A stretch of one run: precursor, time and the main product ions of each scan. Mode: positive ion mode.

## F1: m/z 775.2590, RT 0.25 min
775.259[21]
772.220[15]
703.235[9]
702.731[26]
702.226[37]
630.203[18]
629.702[33]
629.202[59]
626.161[25]
557.175[11]
556.672[15]
556.169[30]
464.107[11]
458.144[19]
447.138[12]
422.098[15]
404.088[12]
385.116[13]
367.142[8]
366.139[28]
362.078[16]
279.039[15]
205.090[12]
204.087[100]
186.076[38]
168.066[50]
144.064[8]
138.056[55]

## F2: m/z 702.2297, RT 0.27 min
365.106[51]
363.099[9]
362.098[100]
353.092[22]
344.087[3]
281.071[11]
272.066[14]
263.062[6]
200.045[3]
191.040[4]
163.060[7]

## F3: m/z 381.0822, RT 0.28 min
381.081[100]
379.183[4]
378.204[2]
357.819[3]
353.090[3]
339.152[2]
304.818[2]
303.961[4]
272.762[3]
261.035[2]
258.712[2]
221.861[3]
174.050[5]
96.043[4]

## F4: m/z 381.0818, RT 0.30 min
381.079[100]
348.948[6]
297.052[5]
283.077[7]
245.075[5]
216.105[5]
215.028[5]
206.058[6]
203.053[5]
191.040[9]
187.187[6]
184.078[6]
183.202[3]
182.031[7]
176.036[10]
159.001[7]
138.051[6]
127.039[7]
112.056[8]
97.029[9]
92.888[10]

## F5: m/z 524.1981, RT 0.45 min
365.103[5]
276.994[6]
271.908[3]
269.013[3]
191.035[4]
184.074[25]
183.085[9]
183.051[4]
182.081[100]
180.052[6]
167.062[4]
166.058[7]
165.085[7]
165.056[90]
163.060[5]
147.044[15]
138.051[4]
137.080[11]
136.076[69]
127.038[7]
124.050[9]
123.044[14]
119.072[4]
119.048[10]
98.087[3]
97.025[5]
93.072[3]
69.881[3]

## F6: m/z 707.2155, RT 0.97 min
705.114[9]
630.877[9]
600.720[9]
552.912[10]
514.990[9]
508.214[10]
487.261[10]
469.966[10]
464.141[9]
424.978[12]
394.985[9]
373.083[9]
367.157[9]
367.109[9]
366.155[10]
366.111[17]
365.158[10]
365.108[100]
274.807[9]
204.088[44]
186.920[9]
168.068[9]
163.062[10]
145.051[8]
138.054[15]
126.056[9]
115.000[9]
85.893[9]

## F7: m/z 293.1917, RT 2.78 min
284.174[4]
228.123[16]
203.111[14]
202.108[77]
198.989[5]
193.143[8]
173.162[4]
172.945[4]
162.102[8]
162.078[5]
147.112[5]
146.049[5]
145.049[100]
144.064[4]
142.119[5]
125.097[4]
124.119[12]
123.141[5]
123.116[46]
123.093[4]
110.096[9]
102.091[79]
101.022[8]
99.044[24]
95.074[5]
84.083[12]
81.070[15]
66.926[6]

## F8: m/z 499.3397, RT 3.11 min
499.336[34]
497.752[13]
450.133[13]
438.293[13]
386.057[14]
351.948[14]
351.821[13]
289.244[14]
272.998[13]
230.899[14]
225.145[15]
222.134[14]
212.992[17]
199.155[13]
198.150[100]
186.114[14]
184.078[26]
177.090[12]
173.134[14]
164.931[15]
159.039[16]
156.075[12]
128.112[16]
115.091[13]
112.075[17]
104.106[14]
102.095[23]
100.073[20]

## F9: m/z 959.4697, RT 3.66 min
858.898[5]
858.385[5]
801.387[4]
729.353[4]
673.314[3]
385.243[6]
288.180[5]
287.180[27]
286.176[100]
242.154[4]
215.144[3]
211.145[29]
189.123[7]
184.152[5]
183.148[25]
143.116[4]
86.095[4]
84.046[3]

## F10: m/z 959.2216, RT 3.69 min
858.907[6]
858.397[3]
386.245[4]
385.244[5]
288.187[5]
287.181[12]
286.220[5]
286.176[100]
242.144[3]
212.146[6]
211.144[36]
210.089[4]
189.122[6]
183.148[32]
171.113[5]
171.076[3]
169.133[4]
143.118[6]
101.070[4]
86.096[9]

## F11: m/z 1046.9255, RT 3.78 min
1039.499[4]
1007.805[4]
944.647[4]
943.145[4]
935.876[4]
918.932[4]
850.378[4]
811.411[4]
784.548[4]
749.269[6]
735.361[4]
716.295[4]
687.391[4]
385.247[7]
310.214[4]
287.180[16]
286.176[100]
244.099[4]
212.149[4]
211.179[4]
211.144[25]
208.878[4]
184.156[4]
183.149[17]
157.135[10]
157.099[5]
132.100[4]
101.070[6]

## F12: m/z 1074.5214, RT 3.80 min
979.773[5]
946.458[4]
862.631[4]
846.748[4]
845.806[4]
839.831[4]
803.025[5]
659.786[4]
623.773[5]
552.250[4]
401.237[4]
385.245[4]
288.183[5]
287.178[17]
286.177[100]
284.169[7]
244.094[7]
215.144[5]
211.145[25]
209.125[4]
189.123[12]
185.128[4]
183.150[31]
171.077[4]
161.096[4]
157.132[4]
99.056[4]
86.094[6]

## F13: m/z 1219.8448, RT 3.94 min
1215.899[16]
1215.367[17]
1195.497[13]
1166.308[14]
1097.017[13]
1010.249[20]
834.461[14]
678.306[14]
592.539[17]
569.214[20]
443.921[13]
367.138[16]
366.140[23]
287.185[13]
286.178[100]
274.089[18]
232.133[15]
226.112[13]
204.087[60]
195.096[19]
186.077[45]
183.152[16]
168.064[23]
144.066[15]
138.056[73]
136.075[31]
126.054[22]
96.923[14]

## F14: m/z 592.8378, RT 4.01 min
583.365[15]
582.359[26]
570.341[15]
507.220[27]
444.240[30]
416.239[23]
341.144[19]
339.206[26]
296.167[22]
294.182[14]
291.688[15]
286.139[20]
268.176[19]
267.145[18]
245.131[24]
244.166[42]
227.131[16]
226.117[100]
217.132[82]
214.127[23]
198.129[25]
197.105[26]
181.098[15]
157.097[39]
129.101[35]
129.063[17]
120.080[40]
115.087[20]

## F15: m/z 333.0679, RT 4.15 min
333.067[100]
324.069[10]
266.144[13]
247.086[14]
240.866[11]
240.009[10]
238.064[11]
229.108[12]
229.078[9]
221.133[10]
218.043[11]
198.960[12]
195.079[13]
195.001[10]
191.120[13]
182.097[9]
175.111[12]
167.087[12]
160.033[12]
156.074[12]
156.017[15]
154.911[9]
149.067[14]
145.101[9]
129.067[10]
124.113[14]
105.035[11]
88.062[11]

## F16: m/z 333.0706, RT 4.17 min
333.069[100]
316.190[6]
316.154[9]
283.950[11]
281.073[9]
258.231[9]
250.946[12]
238.978[10]
232.971[8]
228.076[6]
216.033[10]
195.100[11]
194.919[11]
190.098[13]
186.237[8]
184.070[11]
177.096[12]
177.067[12]
175.992[7]
173.069[11]
165.126[7]
164.988[7]
156.080[6]
141.051[9]
133.995[7]
131.088[11]
123.080[7]
121.110[7]

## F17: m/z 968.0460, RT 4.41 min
834.549[51]
763.423[75]
740.379[35]
729.399[37]
721.468[44]
659.896[38]
632.358[37]
567.285[38]
539.341[41]
523.300[56]
522.794[65]
448.232[84]
427.240[37]
413.729[35]
356.192[36]
334.188[53]
296.196[39]
282.180[49]
280.167[43]
252.107[53]
211.142[64]
197.126[70]
185.126[34]
183.150[52]
169.133[100]
136.077[67]
110.072[48]
101.072[35]

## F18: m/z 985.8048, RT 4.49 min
834.445[34]
763.408[55]
729.406[33]
622.395[34]
535.294[30]
523.295[63]
522.795[32]
509.308[30]
448.227[53]
443.224[43]
413.737[43]
396.225[48]
365.211[29]
325.187[80]
298.174[62]
280.164[41]
252.108[37]
230.114[38]
226.122[31]
200.104[39]
197.129[77]
183.150[51]
171.111[37]
169.135[100]
143.117[36]
136.076[41]
110.071[54]
101.072[40]

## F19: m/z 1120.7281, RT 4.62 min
1038.052[24]
1038.034[17]
1037.538[19]
1031.534[21]
776.467[30]
578.300[22]
487.291[17]
480.319[21]
473.239[36]
453.247[49]
437.213[28]
410.238[38]
367.237[42]
340.160[25]
324.227[25]
318.144[27]
282.180[19]
268.165[32]
245.126[30]
226.118[100]
217.132[37]
211.144[46]
185.091[18]
183.149[49]
169.098[21]
136.076[27]
129.101[20]
120.080[28]

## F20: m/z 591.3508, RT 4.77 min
280.193[4]
279.193[38]
278.243[5]
278.191[100]
233.133[27]
218.107[5]
205.105[5]
191.088[6]
155.090[3]
105.070[6]

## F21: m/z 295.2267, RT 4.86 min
234.138[16]
233.132[71]
231.117[6]
219.112[17]
218.110[43]
216.097[5]
206.105[12]
205.101[61]
204.094[19]
203.086[29]
193.085[5]
192.091[19]
191.084[100]
190.076[8]
179.085[30]
178.079[22]
155.088[24]
145.987[5]
141.071[6]
129.069[13]
117.069[31]
115.052[10]
106.072[5]
105.069[31]
104.060[6]
103.053[9]
95.085[4]
91.054[20]

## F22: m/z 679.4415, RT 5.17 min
655.687[4]
617.390[4]
608.536[6]
608.316[5]
583.179[4]
562.810[4]
468.855[4]
444.273[4]
414.148[4]
373.045[5]
354.231[6]
353.228[26]
352.218[36]
351.215[100]
350.197[7]
349.199[24]
348.181[6]
311.230[6]
299.951[4]
288.944[4]
257.189[4]
239.136[6]
177.124[4]
172.099[4]
157.130[5]
146.095[4]
142.950[5]
112.958[4]

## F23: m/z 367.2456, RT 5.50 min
367.247[100]
365.113[10]
311.116[10]
294.955[10]
291.117[13]
291.032[12]
281.964[12]
257.081[11]
251.073[10]
239.170[10]
219.063[12]
209.115[10]
207.112[11]
199.075[16]
197.037[13]
191.143[12]
190.070[14]
190.048[11]
185.055[12]
167.072[11]
163.078[11]
161.144[12]
139.046[12]
137.058[11]
119.047[12]
118.064[11]
109.106[15]
105.073[13]

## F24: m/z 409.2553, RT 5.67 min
409.256[100]
373.206[7]
372.209[6]
356.790[7]
351.176[6]
350.171[8]
349.183[6]
329.870[7]
329.282[6]
328.186[6]
319.221[6]
311.932[7]
278.189[6]
275.018[6]
273.149[6]
270.298[6]
267.134[6]
266.920[6]
235.056[8]
217.067[6]
195.099[10]
194.117[6]
191.113[7]
165.023[6]
149.014[6]
135.002[6]
133.108[6]
109.067[6]

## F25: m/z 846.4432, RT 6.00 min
437.243[4]
437.194[40]
432.238[3]
416.216[15]
415.211[55]
397.191[3]
281.139[20]
279.124[3]
226.118[4]
147.068[4]
136.086[10]
135.081[41]
133.066[7]
129.055[12]
120.088[12]
119.086[100]
113.058[3]
107.085[6]

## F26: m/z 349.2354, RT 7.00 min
349.234[100]
321.896[8]
318.251[7]
308.256[8]
303.157[8]
290.087[7]
287.202[7]
276.238[7]
252.199[7]
241.203[7]
227.174[6]
218.202[6]
217.193[8]
210.106[7]
209.116[7]
207.109[7]
204.181[7]
201.977[9]
164.146[8]
163.111[15]
161.131[8]
147.065[7]
145.049[8]
133.101[7]
124.090[8]
121.103[8]
96.083[8]
92.071[7]

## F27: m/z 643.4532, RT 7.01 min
367.159[5]
351.246[5]
350.239[20]
349.235[100]
347.219[7]
346.213[3]
318.213[13]
317.210[25]

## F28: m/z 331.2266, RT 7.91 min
331.224[100]
286.920[5]
227.016[4]
181.099[6]
169.107[4]
159.119[5]
154.137[5]
151.109[16]
145.098[6]
143.088[6]
141.072[7]
135.085[4]
133.106[7]
131.085[6]
124.090[5]
121.064[8]
119.085[7]
118.075[4]
117.071[12]
105.070[5]
103.057[4]
99.076[5]
95.087[5]
91.054[5]
85.069[5]
81.004[5]
79.066[6]
78.945[5]

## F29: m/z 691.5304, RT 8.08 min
691.528[100]
680.539[12]
666.815[13]
479.251[15]
430.838[13]
408.207[12]
381.244[20]
379.261[17]
373.226[13]
364.258[14]
362.247[12]
359.291[14]
359.252[26]
335.082[12]
314.277[13]
283.177[12]
277.125[15]
262.144[16]
245.006[14]
244.027[13]
243.029[12]
242.876[12]
241.022[14]
240.121[27]
187.154[12]
172.112[13]
128.975[17]
121.066[13]

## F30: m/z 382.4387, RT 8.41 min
382.440[100]
357.826[11]
352.824[7]
349.308[14]
327.790[9]
322.178[7]
321.290[8]
311.763[9]
270.982[7]
264.265[7]
261.247[7]
247.971[8]
218.866[7]
217.190[9]
217.166[8]
215.255[8]
214.251[20]
184.064[10]
171.099[7]
171.031[10]
169.100[12]
161.068[10]
159.001[11]
139.079[7]
125.101[9]
123.100[10]
85.098[14]
82.944[7]

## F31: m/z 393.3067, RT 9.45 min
393.305[28]
391.322[10]
391.281[10]
391.219[7]
376.089[7]
349.242[9]
283.227[7]
264.293[8]
225.186[8]
225.084[9]
201.000[10]
187.071[7]
185.888[8]
184.078[14]
174.997[7]
174.973[10]
172.970[7]
165.149[8]
163.079[8]
159.017[9]
158.965[17]
150.033[14]
149.027[100]
148.843[9]
135.088[9]
125.064[9]
104.111[11]
86.107[9]

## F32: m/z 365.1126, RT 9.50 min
365.114[100]
363.335[8]
320.229[9]
317.113[10]
275.169[7]
258.781[9]
257.239[9]
246.067[7]
244.240[7]
231.179[6]
227.114[8]
221.123[7]
215.143[10]
203.062[7]
202.904[6]
195.183[7]
195.105[8]
185.890[7]
184.891[9]
184.073[9]
165.093[9]
135.115[6]
123.118[7]
121.103[9]
121.033[8]
99.080[9]
90.978[9]
87.047[11]

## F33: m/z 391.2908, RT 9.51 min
389.351[11]
389.262[9]
314.196[6]
271.171[6]
270.176[7]
268.092[6]
266.133[8]
264.270[18]
249.117[6]
234.087[7]
205.161[8]
199.119[9]
198.093[7]
193.172[6]
184.899[7]
184.081[10]
178.058[8]
177.165[8]
172.102[7]
160.037[7]
158.086[8]
150.032[13]
149.097[8]
149.026[100]
145.107[6]
93.075[11]
61.039[6]
52.056[7]

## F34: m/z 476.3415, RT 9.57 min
473.398[10]
404.269[11]
403.246[30]
387.091[8]
355.243[7]
354.183[7]
348.191[21]
347.333[7]
347.187[100]
292.127[18]
291.123[72]
283.898[7]
277.169[7]
273.035[7]
242.078[7]
236.059[13]
235.059[50]
231.062[7]
217.087[7]
211.110[8]
200.995[7]
198.047[7]
184.896[7]
159.031[15]
152.128[11]
148.119[8]
144.071[8]
109.101[7]

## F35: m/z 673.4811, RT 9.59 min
673.479[12]
671.500[10]
671.481[11]
574.393[15]
573.391[27]
487.353[12]
393.161[9]
365.113[21]
363.224[10]
332.239[11]
331.233[17]
317.188[10]
295.155[16]
293.139[19]
278.146[9]
265.149[9]
264.138[65]
263.137[18]
262.157[24]
261.152[100]
238.184[8]
235.137[36]
231.144[9]
209.120[11]
191.107[13]
166.097[10]
88.059[9]
79.055[9]

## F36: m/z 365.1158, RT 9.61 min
365.118[100]
363.200[9]
345.254[10]
307.162[11]
295.158[8]
285.226[8]
263.166[10]
262.180[12]
258.243[13]
235.093[9]
226.980[8]
219.172[8]
217.055[10]
205.214[13]
191.151[13]
188.153[12]
185.886[9]
185.057[10]
184.898[32]
181.058[10]
175.119[10]
163.118[11]
154.973[10]
125.094[12]
123.114[9]
109.100[12]
109.068[9]
82.112[13]

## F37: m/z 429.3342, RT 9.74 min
429.333[100]
427.304[8]
426.355[5]
383.281[6]
365.103[11]
318.210[5]
317.212[8]
311.149[6]
283.161[5]
272.916[5]
271.086[5]
258.159[7]
245.090[6]
241.083[6]
237.142[5]
214.017[5]
190.918[8]
184.893[5]
177.010[5]
165.156[5]
158.969[6]
136.120[5]
135.081[7]
127.075[6]
121.105[6]
99.915[6]
83.089[5]
80.950[6]

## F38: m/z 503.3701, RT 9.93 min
503.370[100]
501.385[10]
500.296[10]
422.822[10]
403.301[16]
366.128[11]
366.101[14]
365.106[40]
333.134[10]
332.229[15]
331.225[89]
322.328[9]
254.077[10]
253.017[9]
184.891[10]
169.082[10]
166.130[13]
165.163[12]
151.093[10]
149.132[10]
147.081[9]
141.097[12]
133.098[10]
115.073[9]
107.965[9]
107.085[11]
99.082[11]
93.068[11]

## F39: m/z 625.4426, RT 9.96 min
625.446[37]
623.373[16]
622.029[22]
539.999[14]
527.357[11]
490.140[30]
346.221[10]
335.217[24]
334.206[29]
333.246[12]
333.205[100]
332.226[22]
331.231[26]
317.208[26]
291.942[12]
288.917[11]
284.812[15]
283.271[13]
279.155[11]
268.980[11]
255.226[11]
229.898[10]
227.202[10]
208.967[11]
180.970[12]
154.107[13]
125.097[12]
82.942[10]

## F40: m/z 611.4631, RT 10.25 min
609.442[18]
387.116[8]
352.163[8]
349.177[8]
333.243[8]
331.225[11]
320.226[10]
319.262[10]
319.225[100]
317.208[20]
316.228[11]
315.231[25]
311.292[8]
305.213[7]
301.215[21]
291.195[8]
285.144[10]
282.054[8]
247.132[8]
238.970[7]
222.101[8]
208.967[9]
205.054[9]
184.888[7]
160.121[7]
138.907[9]
119.088[10]
95.086[12]

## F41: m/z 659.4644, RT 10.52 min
659.467[100]
657.537[11]
544.359[9]
521.294[10]
403.362[9]
372.220[8]
352.224[11]
351.239[8]
332.227[11]
331.276[9]
331.224[81]
327.013[10]
319.174[9]
317.249[9]
317.167[8]
294.932[9]
291.234[9]
281.134[12]
279.231[11]
235.133[15]
209.142[9]
193.121[9]
165.091[20]
154.099[8]
123.038[8]
119.086[9]
107.044[9]
95.083[8]

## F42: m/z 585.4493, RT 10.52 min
585.449[100]
583.877[17]
583.430[62]
583.288[17]
421.111[21]
387.347[20]
333.248[19]
331.219[25]
329.257[19]
329.203[45]
322.225[20]
319.220[47]
318.209[31]
317.251[17]
317.206[60]
306.207[16]
293.208[16]
292.200[49]
291.196[32]
281.248[17]
250.170[22]
245.065[16]
172.071[19]
167.108[17]
145.097[17]
140.112[19]
111.079[16]
95.100[23]

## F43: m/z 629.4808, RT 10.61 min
629.479[100]
626.902[8]
626.474[8]
559.420[13]
403.351[8]
373.235[10]
355.088[8]
347.224[18]
345.199[16]
317.209[36]
314.275[12]
313.271[15]
309.287[8]
283.168[8]
269.235[9]
261.104[8]
241.201[8]
223.134[10]
217.109[8]
190.087[9]
187.149[8]
185.140[9]
167.062[9]
158.963[8]
131.091[9]
110.108[10]
101.073[9]
95.087[9]

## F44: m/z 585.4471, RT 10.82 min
585.447[100]
583.389[7]
583.320[8]
582.876[7]
541.500[7]
524.843[8]
523.223[8]
471.894[7]
365.120[7]
332.225[16]
331.262[16]
331.225[80]
317.209[8]
310.276[7]
280.234[8]
253.208[8]
225.150[8]
209.112[12]
193.223[8]
191.178[9]
190.903[8]
175.022[8]
153.052[7]
148.939[7]
141.166[8]
133.104[9]
110.109[8]
81.070[9]

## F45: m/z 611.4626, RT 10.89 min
611.464[100]
609.421[23]
608.417[21]
512.380[3]
333.226[2]
332.227[17]
331.224[58]
329.213[2]
319.224[3]
303.230[3]
235.138[3]
161.130[2]
147.116[3]
139.110[2]
109.104[3]
107.085[2]
85.068[2]
81.070[2]

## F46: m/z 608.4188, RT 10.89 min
608.417[100]
332.224[5]
331.223[94]
329.206[7]
309.240[8]
291.232[7]
277.215[24]
264.240[6]
263.237[5]
235.132[5]
231.212[6]
221.155[5]
217.194[6]
193.155[6]
179.141[6]
176.151[5]
173.128[8]
171.119[7]
163.150[6]
161.134[7]
155.106[8]
149.129[7]
147.118[5]
143.088[6]
139.112[16]
133.103[13]
109.101[5]
95.086[6]

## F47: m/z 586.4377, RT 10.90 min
586.436[13]
584.427[6]
531.376[12]
530.374[31]
475.316[29]
474.376[5]
474.311[100]
419.246[13]
418.250[46]
362.232[6]
362.185[21]
333.240[6]
332.992[6]
332.222[6]
331.220[8]
319.243[6]
306.122[5]
282.208[6]
282.162[9]
267.823[6]
249.230[6]
189.167[5]
177.116[6]
175.116[6]
165.092[5]
149.133[6]
123.035[6]
87.049[6]

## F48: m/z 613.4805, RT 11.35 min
613.480[92]
610.356[7]
469.001[8]
465.191[7]
356.068[7]
333.233[8]
332.228[18]
331.224[100]
331.051[7]
330.219[7]
329.206[7]
326.790[8]
319.223[8]
305.248[8]
303.230[8]
278.230[7]
266.264[8]
259.928[7]
210.118[7]
204.144[8]
197.192[7]
195.137[7]
168.987[8]
161.129[8]
143.085[8]
142.902[8]
118.008[7]
95.050[9]

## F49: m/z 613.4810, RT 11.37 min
613.480[100]
611.547[4]
611.428[4]
611.375[4]
579.509[4]
428.158[4]
424.394[4]
417.887[4]
333.236[7]
332.230[33]
331.225[99]
302.214[4]
279.228[4]
255.241[6]
251.234[4]
249.027[4]
239.164[4]
209.120[7]
195.066[4]
177.125[6]
145.100[4]
135.120[5]
135.092[5]
133.101[4]
131.989[4]
107.091[4]
89.060[4]
75.044[4]

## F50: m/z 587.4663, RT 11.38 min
587.470[100]
585.612[10]
539.293[8]
487.376[11]
475.006[10]
432.095[10]
361.231[9]
345.157[9]
338.655[10]
333.241[8]
332.229[34]
331.227[66]
277.208[9]
269.143[9]
259.127[9]
241.253[10]
241.080[8]
236.137[8]
235.172[8]
227.208[12]
226.262[9]
216.190[8]
213.224[9]
209.108[10]
182.120[9]
159.115[9]
149.133[10]
134.103[12]

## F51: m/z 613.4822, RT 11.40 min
613.483[100]
513.393[3]
332.230[24]
331.226[87]
236.134[3]

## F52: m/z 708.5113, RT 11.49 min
665.459[11]
664.455[43]
663.452[87]
609.394[10]
608.392[36]
607.390[100]
553.336[5]
552.331[35]
551.327[84]
496.268[32]
495.265[74]
440.206[8]
439.201[20]
383.138[3]

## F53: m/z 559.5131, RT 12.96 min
559.512[100]
557.519[8]
557.438[6]
557.375[7]
543.419[7]
516.495[7]
516.373[6]
514.383[6]
514.338[5]
497.416[6]
495.928[6]
494.225[6]
471.244[8]
431.294[8]
427.932[7]
381.215[7]
367.131[9]
365.115[7]
357.246[9]
355.145[7]
319.179[6]
316.171[9]
315.221[8]
287.049[6]
276.116[6]
222.983[8]
195.095[9]
194.080[8]

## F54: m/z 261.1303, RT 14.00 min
261.132[100]
259.121[8]
247.100[8]
228.891[7]
217.122[8]
207.117[7]
205.088[7]
196.817[8]
185.092[8]
183.097[9]
163.097[10]
161.097[7]
161.058[7]
153.066[9]
149.060[8]
147.084[9]
146.101[8]
146.074[9]
137.096[9]
135.091[7]
133.968[8]
133.098[10]
132.054[13]
129.056[7]
129.011[7]
128.061[9]
115.055[8]
104.064[8]

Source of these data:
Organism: Homo sapiens
MS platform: maXis
This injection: material: breast milk; method: RPLC positive mode, maXis impact HD
Project: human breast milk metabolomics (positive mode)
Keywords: breast milk, prenatal, drugs
